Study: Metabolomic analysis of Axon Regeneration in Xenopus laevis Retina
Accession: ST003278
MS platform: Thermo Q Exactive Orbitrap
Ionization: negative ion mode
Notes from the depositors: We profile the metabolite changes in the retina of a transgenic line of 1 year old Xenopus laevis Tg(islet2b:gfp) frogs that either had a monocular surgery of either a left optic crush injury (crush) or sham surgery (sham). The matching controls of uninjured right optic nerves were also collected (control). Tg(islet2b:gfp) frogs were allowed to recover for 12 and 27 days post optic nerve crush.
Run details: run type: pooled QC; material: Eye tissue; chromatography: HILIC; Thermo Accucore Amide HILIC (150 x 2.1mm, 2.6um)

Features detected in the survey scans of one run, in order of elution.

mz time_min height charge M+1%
187.8603 2.51 6.5e5 1 3
176.8165 2.51 6.5e5 - -
162.8382 2.51 6.2e5 - -
225.7954 2.51 6.0e5 - -
190.9277 2.51 5.3e5 1 2
267.7480 2.51 4.1e5 - -
186.0012 2.51 3.0e5 1 4
157.8713 2.51 2.9e5 - -
180.8125 2.51 2.8e5 - -
269.7459 2.51 2.7e5 - -
123.9009 2.51 2.4e5 - -
265.7500 2.51 2.2e5 - -
214.8795 2.51 2.0e5 - -
164.8352 2.51 1.9e5 - -
158.9901 2.51 1.7e5 - -
227.7934 2.51 1.2e5 - -
138.8591 2.51 1.2e5 - -
91.0022 2.60 1.3e7 - -
91.0023 2.64 1.8e7 - -
91.0023 2.71 2.4e7 - -
91.0022 2.78 3.9e7 1 5
80.9735 2.78 5.0e5 - -
160.8414 2.78 1.8e5 - -
91.0022 2.81 7.2e7 1 2
162.8381 2.81 3.5e5 - -
105.0180 2.85 2.7e5 - -
91.0245 2.92 2.5e5 - -
137.0079 2.92 1.9e5 - -
135.0301 2.96 6.6e6 1 5
186.1029 2.96 1.4e6 1 17
82.9528 2.96 1.1e6 - -
91.0251 2.96 6.9e5 - -
82.9706 2.96 6.4e5 - -
89.0232 2.96 4.7e5 - -
171.0070 2.96 1.9e5 - -
91.0022 3.00 6.0e8 1 2
181.0359 3.00 1.5e6 1 8
256.0493 3.00 7.2e5 1 16
218.1028 3.00 2.3e5 - -
196.8106 3.00 1.4e5 - -
200.1186 3.04 1.9e6 - -
160.8410 3.04 1.3e6 - -
162.8381 3.04 1.2e6 - -
90.9937 3.04 7.7e5 - -
172.0909 3.04 5.3e5 - -
91.0260 3.04 4.9e5 - -
172.0901 3.04 4.6e5 - -
164.8352 3.04 3.9e5 - -
91.0118 3.04 3.7e5 - -
91.0096 3.04 3.1e5 - -
90.9905 3.04 1.9e5 - -
164.0568 3.04 1.3e5 - -
90.9095 3.04 1.2e5 - -
173.0935 3.04 1.2e5 - -
172.0809 3.04 1.2e5 - -
80.9735 3.08 2.5e6 - -
155.8731 3.08 1.1e6 - -
82.9706 3.08 1.1e6 - -
91.0253 3.08 1.1e6 - -
114.0162 3.08 1.0e6 1 5
137.0080 3.08 9.1e5 - -
91.0111 3.08 8.8e5 - -
89.0232 3.08 5.8e5 - -
90.9973 3.08 5.3e5 - -
88.0027 3.08 5.0e5 - -
90.9778 3.08 3.3e5 - -
90.9916 3.08 2.2e5 - -
90.9879 3.08 1.4e5 - -
91.0022 3.13 6.2e8 1 2
172.0870 3.13 8.4e7 1 10
112.9843 3.13 1.1e7 1 3
190.9277 3.13 3.9e6 1 2
135.0301 3.13 3.8e6 - -
132.8667 3.13 3.5e6 - -
105.0180 3.13 3.5e6 - -
286.0808 3.13 3.0e6 1 13
189.9308 3.13 1.0e6 - -
208.0641 3.13 9.3e5 - -
146.9375 3.13 8.8e5 - -
186.0012 3.13 8.3e5 - -
173.0842 3.13 8.1e5 1 12
187.8602 3.13 6.5e5 - -
235.0833 3.13 6.4e5 1 10
123.9009 3.13 5.9e5 - -
189.8572 3.13 5.0e5 - -
157.8715 3.13 4.6e5 - -
235.9257 3.13 4.6e5 - -
207.8361 3.13 3.7e5 - -
205.8390 3.13 3.7e5 - -
178.8146 3.13 3.1e5 - -
156.0556 3.13 3.1e5 - -
232.1087 3.13 2.8e5 - -
391.1888 3.13 2.8e5 1 20
215.1378 3.13 2.7e5 - -
165.0002 3.13 2.7e5 - -
421.2265 3.13 2.5e5 1 25
188.9323 3.13 2.3e5 - -
176.8165 3.13 2.1e5 - -
138.8590 3.13 2.0e5 - -
68.9944 3.13 1.8e5 - -
155.9695 3.13 1.7e5 - -
345.1833 3.13 1.7e5 - -
178.8795 3.13 1.7e5 - -
145.9406 3.13 1.6e5 - -
135.9699 3.13 1.6e5 - -
922.5601 3.13 1.5e5 1 60
125.8980 3.13 1.4e5 - -
209.8331 3.13 1.3e5 - -
170.8699 3.13 1.3e5 - -
249.9415 3.13 1.2e5 - -
834.5077 3.13 1.2e5 - -
259.0009 3.13 1.1e5 - -
168.9885 3.13 1.1e5 - -
218.0930 3.17 1.1e7 1 12
134.8637 3.17 2.1e6 - -
134.8649 3.17 1.5e6 - -
136.8620 3.17 9.8e5 - -
158.9901 3.17 9.0e5 - -
90.9990 3.17 7.1e5 - -
172.0831 3.17 6.3e5 - -
212.9786 3.17 4.6e5 - -
162.9814 3.17 3.6e5 - -
246.1245 3.17 3.3e5 1 14
117.0181 3.17 3.0e5 - -
136.8608 3.17 3.0e5 - -
91.0180 3.17 2.9e5 - -
260.1403 3.17 2.8e5 1 16
204.9434 3.17 2.8e5 - -
157.8701 3.17 2.4e5 - -
172.0819 3.17 2.3e5 - -
244.9852 3.17 1.9e5 - -
90.9857 3.17 1.8e5 - -
144.9907 3.17 1.7e5 - -
159.8684 3.17 1.4e5 - -
180.8987 3.17 1.4e5 - -
386.0744 3.17 1.3e5 - -
228.9937 3.17 1.2e5 - -
178.9765 3.17 1.2e5 - -
142.8955 3.17 1.1e5 - -
91.0252 3.21 1.0e6 - -
151.0251 3.21 8.4e5 1 12
90.9786 3.21 8.3e5 - -
172.0839 3.21 7.2e5 - -
90.9947 3.21 5.8e5 - -
131.0338 3.21 2.5e5 - -
107.9926 3.21 2.3e5 - -
91.0520 3.21 1.9e5 - -
116.0341 3.21 1.5e5 - -
194.9879 3.21 1.1e5 - -
91.0022 3.25 6.3e8 1 2
214.1344 3.25 1.9e6 - -
850.5608 3.25 2.4e5 1 38
90.9789 3.30 8.6e5 - -
158.9775 3.30 7.2e5 - -
195.0503 3.30 2.3e5 - -
92.9735 3.30 1.7e5 - -
878.5915 3.30 1.7e5 1 45
197.0309 3.30 1.2e5 - -
128.9318 3.30 1.1e5 - -
90.9863 3.34 1.9e5 - -
92.0057 3.38 1.1e7 - -
91.0019 3.38 9.6e6 - -
186.1029 3.38 1.4e6 - -
91.0114 3.42 1.0e6 - -
90.9934 3.42 8.2e5 - -
103.0136 3.42 5.5e5 - -
193.8148 3.42 4.1e5 - -
145.0496 3.42 3.6e5 - -
804.5765 3.42 1.7e5 1 56
776.5452 3.42 1.5e5 1 52
92.0056 3.47 1.3e7 - -
197.8072 3.47 8.9e6 1 2
195.8101 3.47 6.8e6 1 2
201.8014 3.47 9.4e5 - -
90.9985 3.47 4.7e5 - -
90.9785 3.51 8.6e5 - -
90.9932 3.51 5.6e5 - -
91.0249 3.51 5.0e5 - -
167.8358 3.51 2.9e5 - -
169.8326 3.51 2.7e5 - -
116.9272 3.51 1.4e5 - -
144.9224 3.51 1.2e5 - -
158.9776 3.55 1.0e6 - -
91.9975 3.55 8.9e5 - -
257.8190 3.55 6.5e5 - -
255.8219 3.55 6.2e5 - -
91.0114 3.55 5.6e5 - -
259.8161 3.55 2.1e5 - -
140.9850 3.55 2.0e5 - -
121.0283 3.55 1.2e5 - -
186.1029 3.59 1.7e6 - -
82.9528 3.59 1.2e6 - -
88.0027 3.59 5.6e5 - -
207.8362 3.59 4.9e5 - -
205.8391 3.59 4.8e5 - -
84.9498 3.59 4.3e5 - -
172.0911 3.59 3.8e5 - -
186.0012 3.59 3.6e5 - -
156.0557 3.59 3.1e5 - -
201.1220 3.59 2.8e5 - -
128.9584 3.59 2.8e5 - -
126.9347 3.59 1.6e5 - -
293.1759 3.59 1.5e5 - -
155.9695 3.59 1.3e5 - -
118.0133 3.59 1.3e5 - -
187.0968 3.59 1.2e5 - -
264.1353 3.59 1.2e5 - -
91.0022 3.64 5.7e8 1 2
132.8667 3.64 9.1e6 - -
112.9843 3.64 8.7e6 - -
134.8638 3.64 5.1e6 - -
190.9277 3.64 4.0e6 - -
134.8649 3.64 3.3e6 - -
136.8620 3.64 2.4e6 - -
160.8411 3.64 1.9e6 - -
162.8381 3.64 1.8e6 - -
155.8732 3.64 1.1e6 - -
189.9308 3.64 9.9e5 - -
187.8602 3.64 8.7e5 - -
136.8608 3.64 8.6e5 - -
235.9258 3.64 8.6e5 - -
146.9376 3.64 7.9e5 - -
189.8573 3.64 5.7e5 - -
221.8001 3.64 5.7e5 - -
223.7980 3.64 4.7e5 - -
157.8715 3.64 4.7e5 - -
123.9009 3.64 4.7e5 - -
204.9435 3.64 4.0e5 - -
138.8590 3.64 3.9e5 - -
178.8147 3.64 3.7e5 - -
249.9416 3.64 3.3e5 - -
176.8165 3.64 2.8e5 - -
192.9281 3.64 2.6e5 - -
187.9281 3.64 2.4e5 - -
145.9407 3.64 2.4e5 - -
170.8700 3.64 2.3e5 - -
157.8701 3.64 2.1e5 - -
159.8684 3.64 2.0e5 - -
125.8979 3.64 1.8e5 - -
180.8988 3.64 1.7e5 - -
105.9592 3.64 1.6e5 - -
209.8332 3.64 1.5e5 - -
203.9466 3.64 1.3e5 - -
194.9236 3.64 1.1e5 - -
80.9735 3.68 2.1e6 - -
90.9938 3.68 5.4e5 - -
90.9862 3.68 1.8e5 - -
177.8647 3.68 1.7e5 - -
138.0185 3.68 1.2e5 - -
91.0022 3.72 5.4e8 1 2
164.8352 3.72 5.5e5 - -
158.8458 3.72 1.2e5 - -
90.9935 3.76 8.3e5 - -
90.9909 3.76 2.6e5 - -
91.0949 3.76 1.1e5 - -
91.0022 3.80 5.5e8 1 2
524.2781 3.80 4.2e6 1 29
498.2627 3.80 3.6e5 - -
500.2783 3.80 3.4e5 1 31
129.0546 3.80 2.8e5 - -
878.4979 3.80 1.9e5 1 56
231.9313 3.80 1.7e5 - -
478.2938 3.80 1.2e5 - -
90.9789 3.85 8.8e5 - -
148.0063 3.85 4.1e5 - -
103.0136 3.89 6.2e5 - -
135.0747 3.89 3.2e5 - -
92.0056 3.93 1.2e7 - -
91.0040 3.93 4.6e6 - -
612.3307 3.93 3.5e6 1 33
566.3463 3.93 1.7e6 1 28
91.0047 3.93 1.6e6 - -
158.9775 3.93 1.2e6 - -
540.3306 3.93 9.3e5 1 33
538.3150 3.93 8.8e5 1 24
586.3151 3.93 3.4e5 1 29
172.0910 3.93 2.9e5 - -
588.3308 3.93 2.0e5 1 43
564.3307 3.93 1.9e5 1 23
68.0375 3.93 1.3e5 - -
148.0063 3.97 5.3e5 - -
91.0069 3.97 4.4e5 - -
267.0735 3.97 1.5e5 - -
90.9328 3.97 1.2e5 - -
92.0057 4.02 1.2e7 1 1
160.8410 4.02 8.6e5 - -
103.0136 4.02 6.9e5 - -
90.9970 4.02 3.8e5 - -
111.0187 4.02 1.6e5 - -
102.0183 4.02 1.4e5 - -
158.9776 4.06 1.4e6 - -
150.0411 4.06 1.1e6 - -
91.0108 4.06 1.1e6 - -
214.1344 4.06 9.5e5 - -
90.9936 4.06 9.4e5 - -
196.0470 4.06 4.0e5 - -
90.9796 4.10 7.0e5 - -
90.9932 4.10 6.1e5 - -
160.9752 4.10 2.0e5 - -
172.9933 4.10 1.9e5 - -
166.0170 4.10 1.6e5 - -
113.0232 4.10 1.3e5 - -
91.0719 4.10 1.2e5 - -
186.0181 4.10 1.2e5 - -
91.0023 4.14 5.4e8 1 2
132.8667 4.14 9.1e6 - -
105.0180 4.14 5.7e6 1 4
235.9258 4.14 6.2e5 - -
249.9416 4.14 3.7e5 - -
192.9279 4.14 3.2e5 - -
71.0125 4.14 2.9e5 - -
87.0074 4.14 2.8e5 - -
99.0074 4.14 2.7e5 - -
156.0557 4.14 1.8e5 - -
115.0389 4.14 1.6e5 - -
134.8638 4.19 5.9e6 - -
190.9277 4.19 5.4e6 - -
134.8649 4.19 3.7e6 - -
136.8620 4.19 2.8e6 - -
137.0080 4.19 1.1e6 1 4
136.8608 4.19 9.7e5 - -
146.9376 4.19 9.7e5 - -
90.9790 4.19 9.4e5 - -
204.9435 4.19 6.4e5 - -
155.8732 4.19 6.1e5 - -
123.9009 4.19 5.9e5 - -
193.8149 4.19 5.3e5 - -
172.0839 4.19 4.9e5 - -
189.8573 4.19 4.6e5 - -
138.8590 4.19 3.9e5 - -
172.8670 4.19 3.0e5 - -
125.0232 4.19 2.6e5 - -
145.9407 4.19 2.6e5 - -
125.8991 4.19 2.4e5 - -
187.9281 4.19 2.1e5 - -
203.9466 4.19 2.1e5 - -
157.8716 4.19 2.1e5 - -
121.0130 4.19 1.6e5 - -
142.8956 4.19 1.4e5 - -
194.9235 4.19 1.2e5 - -
90.9328 4.19 1.2e5 - -
157.8701 4.19 1.2e5 - -
80.9735 4.23 4.4e6 - -
91.0261 4.23 7.1e5 - -
160.8427 4.23 5.5e5 - -
125.8979 4.23 1.5e5 - -
160.8411 4.27 8.1e6 - -
162.8381 4.27 7.5e6 - -
164.8352 4.27 2.4e6 1 3
158.8457 4.27 5.2e5 - -
287.0843 4.27 1.3e5 - -
91.0949 4.27 1.3e5 - -
91.4906 4.27 1.2e5 - -
90.5175 4.27 1.2e5 - -
91.0111 4.31 9.0e5 - -
91.0107 4.31 6.7e5 - -
88.0027 4.31 5.3e5 - -
148.9487 4.31 2.0e5 - -
159.9784 4.31 1.9e5 - -
236.0957 4.31 1.7e5 - -
91.0519 4.31 1.6e5 - -
91.8756 4.31 1.4e5 - -
602.3020 4.31 1.2e5 - -
255.8219 4.36 3.2e6 - -
257.8190 4.36 3.1e6 - -
259.8162 4.36 1.1e6 - -
90.9939 4.36 9.1e5 - -
161.8413 4.36 7.2e5 - -
82.9528 4.36 6.5e5 - -
159.8442 4.36 5.8e5 - -
135.0747 4.36 4.1e5 - -
163.8384 4.36 3.0e5 - -
90.9862 4.36 2.0e5 - -
261.8131 4.36 1.9e5 - -
258.8188 4.36 1.9e5 - -
138.9199 4.36 1.7e5 - -
90.9524 4.36 1.5e5 - -
222.0799 4.36 1.3e5 - -
91.0022 4.40 6.2e8 1 2
80.9735 4.40 5.6e6 1 1
196.8107 4.40 5.8e5 - -
253.8267 4.40 2.1e5 - -
256.8217 4.40 1.8e5 - -
208.0641 4.44 5.3e6 1 10
568.2681 4.44 1.5e6 1 30
91.0114 4.44 9.1e5 - -
91.0058 4.44 5.4e5 - -
90.9976 4.44 4.1e5 - -
174.9552 4.44 3.7e5 - -
117.0544 4.44 1.7e5 - -
91.0181 4.44 1.6e5 - -
250.1115 4.44 1.6e5 - -
195.8055 4.44 1.5e5 - -
91.0519 4.44 1.3e5 - -
193.8149 4.48 1.7e6 - -
90.9791 4.48 8.0e5 - -
164.8355 4.48 5.3e5 - -
84.0078 4.48 4.6e5 - -
184.0738 4.48 4.1e5 - -
174.0449 4.48 2.1e5 - -
